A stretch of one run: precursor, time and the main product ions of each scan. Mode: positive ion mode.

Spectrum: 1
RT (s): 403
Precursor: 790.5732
mz|RelativeIntensity
114.1023|6
119.0999|5
121.0978|5
126.0995|6
133.0855|11
177.0871|5
177.1101|7
221.1393|7
239.1090|5
268.1801|8
321.0943|5
370.2360|5
373.1837|5
377.2407|5
397.2490|8
437.2269|6
445.2505|6
452.2067|6
485.2909|6
527.2505|6
591.3586|15
729.5352|7
737.5529|5
773.5596|24
774.5651|17
775.5833|7
787.4116|100
788.4146|62
$$$$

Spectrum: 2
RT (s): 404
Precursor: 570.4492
mz|RelativeIntensity
117.0897|1
133.0848|7
134.0893|2
177.1110|9
183.2108|2
184.2123|1
219.1263|1
221.1367|3
227.2382|1
239.1477|1
265.1620|4
267.1554|2
271.2611|3
283.1729|2
309.1899|2
315.2898|4
327.1998|3
353.2161|2
359.3135|2
371.2271|19
372.2279|3
509.3998|1
531.3666|1
532.3661|2
553.4294|54
554.4352|17
555.4346|5
570.4562|100
$$$$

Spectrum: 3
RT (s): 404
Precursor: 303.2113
mz|RelativeIntensity
89.0225|6
107.0715|10
117.0187|6
121.1074|6
127.1510|7
137.0993|5
145.0859|100
146.0885|14
147.0942|5
163.1443|7
173.0797|10
176.9839|6
191.0927|6
201.1493|14
202.1496|6
202.8921|6
214.1625|5
219.1549|6
240.2478|6
247.1440|9
247.2471|5
254.1155|6
271.1543|5
284.2635|9
285.2823|5
290.7020|5
292.6953|6
300.2916|5
$$$$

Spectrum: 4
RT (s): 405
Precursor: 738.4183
mz|RelativeIntensity
101.0435|9
103.0205|28
119.0181|12
133.0156|9
133.0856|8
145.0670|13
147.0460|60
149.0457|11
151.0247|10
189.0976|10
191.0739|29
192.0758|10
205.0501|8
205.1283|16
221.0842|31
222.0820|16
235.0983|25
239.0946|35
240.0957|19
242.0973|9
279.1270|21
323.1485|10
367.1667|9
541.3028|100
542.3035|44
543.3057|11
721.4008|13
735.4644|14
$$$$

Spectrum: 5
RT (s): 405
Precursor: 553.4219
mz|RelativeIntensity
117.0884|12
127.1470|7
133.0857|100
177.1100|48
181.1910|10
183.2107|11
221.1392|28
227.2381|13
239.1505|7
265.1662|15
271.2629|48
273.2668|8
283.1653|11
309.1945|16
315.2858|31
316.2908|9
317.2901|8
327.2012|10
353.2091|10
369.1618|9
371.2271|100
372.2292|16
421.3517|7
470.1896|7
515.3350|8
522.3664|12
551.3367|13
551.3826|8
$$$$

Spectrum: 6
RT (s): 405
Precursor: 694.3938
mz|RelativeIntensity
103.0205|17
117.0724|7
145.0667|10
147.0468|42
148.0457|9
149.0439|5
161.0967|5
191.0727|24
205.1255|6
221.0840|10
222.0881|5
235.0987|17
236.1003|6
239.0951|23
240.0930|9
279.1255|9
280.1280|5
323.1544|11
351.1690|5
355.2813|13
356.2856|5
455.2299|10
497.2754|100
498.2798|37
499.2798|11
659.3611|7
677.3776|7
678.3860|7
$$$$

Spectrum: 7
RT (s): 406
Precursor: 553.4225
mz|RelativeIntensity
105.0674|17
113.1327|11
117.0896|7
133.0850|63
134.0871|9
161.1177|10
177.1121|66
183.2119|23
199.1459|7
221.1358|35
222.1416|9
228.2425|10
265.1645|11
266.1666|11
271.2632|14
272.2603|9
283.1743|18
310.1906|9
315.2922|20
316.2826|16
327.2010|8
328.2056|10
371.2255|100
372.2273|17
509.3990|8
550.3668|8
551.3364|10
553.4293|84
$$$$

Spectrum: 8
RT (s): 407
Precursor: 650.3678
mz|RelativeIntensity
103.0205|8
133.0861|3
145.0660|3
147.0465|30
148.0492|4
184.0704|4
189.0913|5
191.0725|16
192.0759|5
193.0739|3
221.0819|6
222.0856|4
235.0995|13
239.0932|6
277.1433|3
279.1242|14
280.1280|3
323.1514|5
337.1034|9
365.1339|5
411.2032|7
412.2057|3
453.2503|71
454.2531|24
455.2524|4
615.3419|5
633.3503|5
650.3767|100
$$$$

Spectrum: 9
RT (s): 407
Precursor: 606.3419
mz|RelativeIntensity
103.0210|13
145.0681|5
147.0468|35
148.0521|4
149.0460|5
189.0935|5
191.0734|19
205.1239|3
221.0839|10
233.1187|4
235.0991|10
239.0929|11
240.0962|4
279.1240|9
280.1257|3
309.1366|4
323.1495|5
365.1326|3
367.1764|13
368.1785|4
409.2241|100
410.2260|31
411.2265|8
499.2720|3
571.3122|7
572.3113|4
589.3252|4
606.3502|79
$$$$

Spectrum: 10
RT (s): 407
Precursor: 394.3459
mz|RelativeIntensity
123.1145|2
127.1482|3
133.0854|15
151.0968|7
177.1110|8
183.2102|5
195.1226|100
196.1267|17
197.1259|2
271.2612|3
315.2836|3
377.2657|2
377.3254|70
378.3271|32
379.3336|4
$$$$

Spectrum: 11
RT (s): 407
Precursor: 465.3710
mz|RelativeIntensity
127.1466|11
128.1482|5
133.0863|49
134.0880|5
157.0966|5
177.1125|50
178.1097|6
183.0952|4
183.2071|9
184.2114|10
195.1216|9
221.1357|7
223.1788|5
239.1485|19
271.2606|9
283.1730|100
284.1781|14
285.1773|7
315.2878|7
316.2930|6
345.1225|4
365.1350|5
374.3212|5
378.3323|4
421.3504|5
423.3577|4
443.2251|7
465.3748|42
$$$$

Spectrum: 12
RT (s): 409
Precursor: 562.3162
mz|RelativeIntensity
101.0397|5
103.0198|10
145.0671|11
146.0680|4
147.0465|20
148.0478|5
161.0991|3
189.0934|5
191.0727|8
205.1261|5
221.0848|6
233.1190|11
235.0998|14
239.0926|6
240.0999|4
265.1078|5
277.1427|8
278.1459|5
279.1223|3
321.1735|6
322.1772|4
365.1985|100
366.2004|32
367.1943|6
527.2850|7
528.2893|4
529.2807|5
545.2963|6
$$$$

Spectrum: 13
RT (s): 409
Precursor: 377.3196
mz|RelativeIntensity
89.0542|4
114.1363|3
126.8708|4
127.1472|8
133.0862|25
134.0899|4
135.0792|4
137.0527|4
141.1148|3
145.1236|3
149.0586|4
151.0941|10
165.0927|3
172.1063|4
177.1119|12
178.1147|4
193.8232|3
195.1219|100
196.1235|12
197.1260|3
217.1199|3
227.2405|3
281.2502|5
287.2782|4
337.1009|4
357.2908|4
375.2604|7
377.3245|20
$$$$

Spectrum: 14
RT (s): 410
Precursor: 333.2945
mz|RelativeIntensity
99.1120|4
105.0330|27
106.0336|6
113.1317|4
117.0755|5
129.0907|6
133.0870|14
135.1023|4
141.1599|5
149.0585|100
150.0612|11
151.0951|57
152.0988|10
155.0228|4
161.0408|5
184.2188|5
187.1365|4
189.1025|4
203.1782|4
235.1687|5
244.9951|4
278.1723|4
288.7020|10
293.1681|5
297.9498|8
303.1682|5
316.2001|4
333.2954|5
$$$$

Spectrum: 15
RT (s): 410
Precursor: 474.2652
mz|RelativeIntensity
145.0663|4
147.0465|4
161.0985|3
189.0934|36
190.0945|5
235.0997|6
277.1461|100
278.1488|15
279.1465|3
367.1929|3
377.3258|3
$$$$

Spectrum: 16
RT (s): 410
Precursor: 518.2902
mz|RelativeIntensity
103.0213|13
117.0346|5
121.0332|5
145.0676|14
147.0467|14
161.0945|10
189.0949|6
191.0721|12
199.1262|5
217.1375|5
233.1174|18
237.1117|5
256.0364|6
265.1043|7
277.1416|7
321.1711|100
322.1731|41
323.1706|7
351.1643|9
360.1601|5
389.2611|6
411.2230|5
481.3975|5
499.3616|6
501.7636|5
503.3681|5
516.3729|6
516.5270|5
$$$$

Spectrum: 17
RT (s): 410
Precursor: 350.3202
mz|RelativeIntensity
89.0587|3
95.0843|3
99.1179|4
101.0912|3
117.0733|4
118.9653|3
125.0901|3
127.1465|7
128.1537|4
128.9620|3
133.0857|16
141.1615|8
149.0950|4
151.0957|100
152.1000|16
153.1001|3
164.9854|3
183.2032|3
183.2298|3
203.1725|3
208.1534|3
271.2692|3
279.1513|3
311.2525|4
332.7224|4
333.2969|29
334.3018|7
347.2199|3
$$$$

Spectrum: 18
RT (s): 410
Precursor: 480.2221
mz|RelativeIntensity
89.0587|3
113.1308|3
131.0735|2
133.0864|14
175.1188|3
177.1124|10
183.2106|8
195.1230|2
207.1278|3
239.1481|4
271.2625|3
280.1497|4
283.1752|100
284.1762|7
308.2433|2
315.2856|7
376.1814|3
399.3027|9
400.3068|4
419.3338|2
421.3459|3
422.3535|3
433.1934|3
465.3777|84
466.3814|19
477.2823|3
478.0595|3
480.2289|71
$$$$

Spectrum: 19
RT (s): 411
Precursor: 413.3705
mz|RelativeIntensity
105.0687|9
111.1156|6
131.0864|8
133.0990|17
143.0856|7
147.1148|6
157.0993|7
159.1153|13
161.1334|11
163.1093|8
173.1301|8
175.1457|10
177.1242|10
199.1466|7
205.1591|7
213.1656|7
215.1782|8
231.1722|6
236.9849|6
241.1938|10
255.2103|21
256.2099|6
261.2578|7
269.2222|8
393.3447|6
395.3684|100
396.3682|31
411.3607|7
$$$$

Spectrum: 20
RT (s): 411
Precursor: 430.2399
mz|RelativeIntensity
107.0494|11
109.0614|7
131.0816|10
133.0994|11
144.0764|6
146.0952|7
159.1135|10
161.1392|8
173.1299|6
191.0714|15
213.1569|7
225.0807|6
233.1191|100
234.1209|17
235.1189|10
239.0443|6
241.1903|8
255.2045|13
257.0745|8
283.2329|11
323.1691|18
329.1815|7
395.3664|34
396.3664|13
397.3359|8
411.3542|8
413.3783|50
414.3763|25
$$$$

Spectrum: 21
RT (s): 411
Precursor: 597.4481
mz|RelativeIntensity
109.0623|7
133.0854|49
177.1091|18
183.2095|12
184.2119|11
221.1362|21
227.2316|10
239.1468|9
265.1670|13
271.2621|13
283.1583|10
310.2221|8
315.2887|10
326.2052|8
327.1997|9
357.2193|8
371.2303|16
396.3694|8
397.2482|10
414.3830|13
415.2525|49
416.2595|16
417.2568|8
510.3955|9
511.4066|10
562.8511|8
595.2529|16
597.4547|100
$$$$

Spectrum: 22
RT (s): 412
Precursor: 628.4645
mz|RelativeIntensity
97.0289|8
105.0314|17
147.1080|8
159.1173|16
161.1367|8
191.1036|8
197.1337|9
207.0705|9
211.1617|8
229.1977|13
233.1485|10
311.2502|11
325.1976|8
337.1052|23
395.2502|8
395.3657|24
396.3689|11
413.3783|100
414.3817|36
415.3818|23
421.3394|8
431.3874|22
432.3875|18
433.3896|9
447.3639|8
535.2281|8
575.3579|8
611.4307|8
$$$$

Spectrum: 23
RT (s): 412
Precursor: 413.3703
mz|RelativeIntensity
105.0705|6
121.1005|5
128.0672|4
131.0830|7
133.1021|5
159.1143|5
171.1192|4
177.1350|5
185.1313|7
191.1439|5
199.1543|4
201.1590|5
219.2108|5
227.1785|5
247.2424|5
254.1661|5
273.2194|5
276.2821|6
287.2702|7
393.3533|5
395.3634|58
396.3102|4
396.3667|25
397.3761|5
406.7037|4
411.2350|13
411.3637|8
413.3761|100
$$$$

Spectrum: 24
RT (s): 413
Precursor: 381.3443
mz|RelativeIntensity
105.0689|38
107.0847|26
109.1011|43
117.0681|29
131.0861|14
133.1001|62
142.0741|14
145.0998|100
147.0773|14
147.1243|14
151.1046|15
159.1144|87
160.1167|20
161.1292|24
165.1668|28
171.1201|15
173.1317|22
199.1517|24
201.1659|35
213.1606|30
233.2279|28
241.1985|28
247.2367|23
255.2103|23
269.2326|23
283.2378|26
297.2484|17
301.2792|21
$$$$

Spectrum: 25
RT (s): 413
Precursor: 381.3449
mz|RelativeIntensity
97.1015|5
105.0670|6
115.0514|4
117.0703|3
125.1339|3
128.0593|3
131.0843|4
132.0868|3
133.0989|11
145.1004|10
147.1181|10
159.1150|11
173.1309|8
191.1827|4
195.1231|5
199.1487|4
201.1633|3
205.1970|3
213.1645|7
217.1991|3
227.1773|4
233.2256|4
241.1939|7
255.2053|5
261.2551|6
275.2697|6
301.2900|3
381.3506|100
$$$$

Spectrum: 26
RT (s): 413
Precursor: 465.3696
mz|RelativeIntensity
127.1465|8
133.0854|33
134.0866|10
144.0741|9
177.1118|11
183.2144|13
195.1214|8
209.1414|7
221.1342|12
239.1474|23
265.1625|8
268.1963|7
271.2664|20
272.2664|13
277.2149|7
278.2221|7
283.1744|100
284.1764|15
307.1920|7
309.2111|7
315.2860|15
401.2971|12
431.3930|7
432.3036|7
433.3029|7
463.2125|9
463.3039|9
465.3757|50
$$$$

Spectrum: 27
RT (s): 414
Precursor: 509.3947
mz|RelativeIntensity
125.1079|8
133.0844|48
134.0903|10
135.1023|8
139.1447|9
177.1116|30
183.2078|17
193.1291|8
215.1470|8
221.1342|22
221.1786|8
227.2402|9
236.1820|8
237.2251|8
240.1554|8
271.2637|11
283.1726|20
285.1834|8
316.2936|8
327.2003|100
328.2037|11
329.2358|10
376.3049|8
421.3557|10
448.3675|8
471.3653|8
494.3595|10
507.3257|14
$$$$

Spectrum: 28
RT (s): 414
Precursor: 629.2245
mz|RelativeIntensity
105.0337|60
131.0862|68
163.0695|68
164.0825|39
165.1208|45
175.0952|40
187.0957|40
199.1403|63
250.0906|45
261.1097|61
281.2547|42
283.1551|45
292.1954|44
306.1769|40
325.1924|56
326.1988|100
329.2249|61
337.1039|60
338.1064|48
343.1752|42
367.2085|40
369.1923|40
419.3258|50
427.3515|66
441.3395|61
469.3190|44
609.4021|60
609.8578|40
$$$$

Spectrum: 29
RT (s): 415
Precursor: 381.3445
mz|RelativeIntensity
105.0730|53
106.0712|37
111.1170|95
119.0861|43
125.1346|31
128.0583|37
130.0789|31
133.1021|99
137.1319|33
143.0823|52
145.0987|73
146.1033|46
147.1148|51
157.0986|69
159.1172|100
161.1328|48
173.1303|40
187.1451|31
195.1207|51
199.1463|47
207.2223|35
213.1560|40
239.0997|31
261.2557|52
275.2752|57
283.2409|33
315.3081|59
379.2470|35
$$$$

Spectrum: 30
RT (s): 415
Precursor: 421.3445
mz|RelativeIntensity
81.0877|5
94.0731|5
111.1128|5
113.1316|5
127.1465|7
133.0861|41
134.0876|6
139.0453|5
147.1207|5
151.0959|5
157.1057|5
177.1120|14
183.2098|8
187.1610|5
195.1199|5
213.1250|5
215.1791|5
229.0774|5
239.1120|5
239.1479|100
240.1510|18
241.1485|7
241.1701|5
271.1510|5
315.2924|8
346.2870|6
365.1313|5
378.3285|7
$$$$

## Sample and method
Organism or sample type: Homo sapiens
Acquired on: maXis
Material: skin swab
Data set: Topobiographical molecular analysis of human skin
